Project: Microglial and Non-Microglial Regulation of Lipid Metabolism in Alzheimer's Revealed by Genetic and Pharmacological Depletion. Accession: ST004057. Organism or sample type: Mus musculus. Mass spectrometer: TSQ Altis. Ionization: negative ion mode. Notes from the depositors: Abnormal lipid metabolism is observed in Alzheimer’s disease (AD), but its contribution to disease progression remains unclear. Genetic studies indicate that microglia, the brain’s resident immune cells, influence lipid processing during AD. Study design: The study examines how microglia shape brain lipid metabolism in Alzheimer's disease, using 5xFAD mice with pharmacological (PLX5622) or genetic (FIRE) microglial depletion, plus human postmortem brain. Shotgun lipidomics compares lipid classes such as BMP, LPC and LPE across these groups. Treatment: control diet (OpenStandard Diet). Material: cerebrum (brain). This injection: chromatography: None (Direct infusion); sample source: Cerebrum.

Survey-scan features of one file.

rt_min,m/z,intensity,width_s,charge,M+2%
0.49,996.6,7.3e3,6,-,-
0.49,989.3,6.0e3,8,-,-
0.49,721.8,5.8e3,11,-,-
0.49,623.3,5.6e3,21,-,-
0.49,733.4,4.2e3,4,-,-
0.49,703.9,3.5e3,5,-,-
0.49,666.4,3.4e3,5,-,-
0.51,793.5,8.5e3,6,-,-
0.51,866.7,7.7e3,6,-,-
0.51,680.5,7.7e3,8,-,-
0.51,877.1,7.5e3,6,-,-
0.51,681.1,7.5e3,9,-,-
0.51,860.6,7.1e3,6,-,-
0.51,843.0,6.6e3,3,-,-
0.51,701.8,5.6e3,3,-,-
0.51,698.7,3.0e3,7,-,-
0.51,704.6,2.8e3,4,-,-
0.52,888.7,2.9e4,10,-,-
0.52,865.0,1.5e4,9,-,-
0.52,810.6,1.4e4,18,1,-
0.52,891.6,1.2e4,11,-,-
0.52,909.7,1.0e4,4,1,-
0.52,982.6,1.0e4,6,-,-
0.52,699.6,9.6e3,12,-,-
0.52,728.7,9.0e3,9,-,-
0.52,770.6,8.6e3,15,-,-
0.52,739.6,7.2e3,8,1,-
0.52,717.6,6.8e3,11,-,-
0.52,932.2,6.8e3,2,-,-
0.52,661.6,4.9e3,11,-,-
0.52,986.5,4.4e3,9,-,-
0.54,809.7,1.7e4,7,-,-
0.54,780.8,1.4e4,5,-,-
0.54,840.7,1.4e4,12,-,-
0.54,769.1,1.4e4,6,-,-
0.54,786.7,1.4e4,10,-,-
0.54,833.7,1.3e4,6,-,-
0.54,817.7,9.0e3,6,-,-
0.54,938.5,7.8e3,3,1,-
0.54,972.1,7.4e3,4,-,-
0.54,631.6,7.3e3,8,-,-
0.54,627.5,6.7e3,5,-,-
0.54,654.5,6.7e3,5,-,-
0.54,990.6,6.2e3,6,-,-
0.54,702.5,6.2e3,6,-,-
0.54,659.0,6.1e3,10,-,-
0.54,621.4,5.9e3,6,-,-
0.54,671.6,5.8e3,3,-,-
0.54,919.5,5.7e3,5,1,-
0.54,653.5,5.7e3,4,-,-
0.54,856.5,5.6e3,7,-,-
0.54,645.4,5.6e3,6,-,-
0.54,989.9,5.3e3,4,-,-
0.54,907.2,5.2e3,3,-,-
0.54,948.8,5.0e3,6,-,-
0.54,936.9,3.9e3,4,-,-
0.55,678.5,5.0e4,11,1,-
0.55,748.6,3.6e4,4,1,-
0.55,799.7,1.6e4,4,-,-
0.55,672.5,1.2e4,4,-,-
0.55,708.5,1.2e4,14,-,-
0.55,684.3,1.1e4,9,-,-
0.55,601.7,1.0e4,5,-,-
0.55,696.8,9.8e3,3,-,-
0.55,646.6,9.2e3,2,-,-
0.55,814.8,8.8e3,6,-,-
0.55,804.8,7.8e3,10,-,-
0.55,992.7,7.5e3,9,-,-
0.55,731.0,6.7e3,6,-,-
0.55,901.6,6.4e3,5,-,-
0.55,916.7,6.1e3,6,-,-
0.55,928.9,5.6e3,7,-,-
0.55,634.4,5.4e3,6,-,-
0.55,942.4,5.4e3,6,-,-
0.55,975.4,4.3e3,4,-,-
0.55,914.0,3.4e3,8,-,-
0.56,814.3,1.2e4,7,-,-
0.56,820.0,9.7e3,6,-,-
0.56,761.0,9.5e3,3,-,-
0.56,950.4,7.4e3,7,-,-
0.56,662.5,7.3e3,6,-,-
0.56,691.3,7.1e3,6,-,-
0.56,945.6,6.8e3,3,1,-
0.56,756.8,6.7e3,6,-,-
0.56,737.2,6.5e3,9,-,-
0.56,959.8,5.6e3,5,-,-
0.56,977.8,5.5e3,3,-,-
0.56,828.7,5.5e3,16,-,-
0.56,617.4,5.3e3,3,-,-
0.56,705.6,5.0e3,6,-,-
0.56,995.5,4.8e3,9,-,-
0.56,957.8,4.1e3,4,-,-
0.58,886.8,1.7e4,7,-,-
0.58,883.6,1.3e4,7,-,-
0.58,963.7,1.2e4,8,-,-
0.58,773.3,1.1e4,9,-,-
0.58,692.4,8.7e3,6,-,-
0.58,907.7,8.6e3,5,-,-
0.58,643.5,7.9e3,6,-,-
0.58,852.6,7.4e3,4,-,-
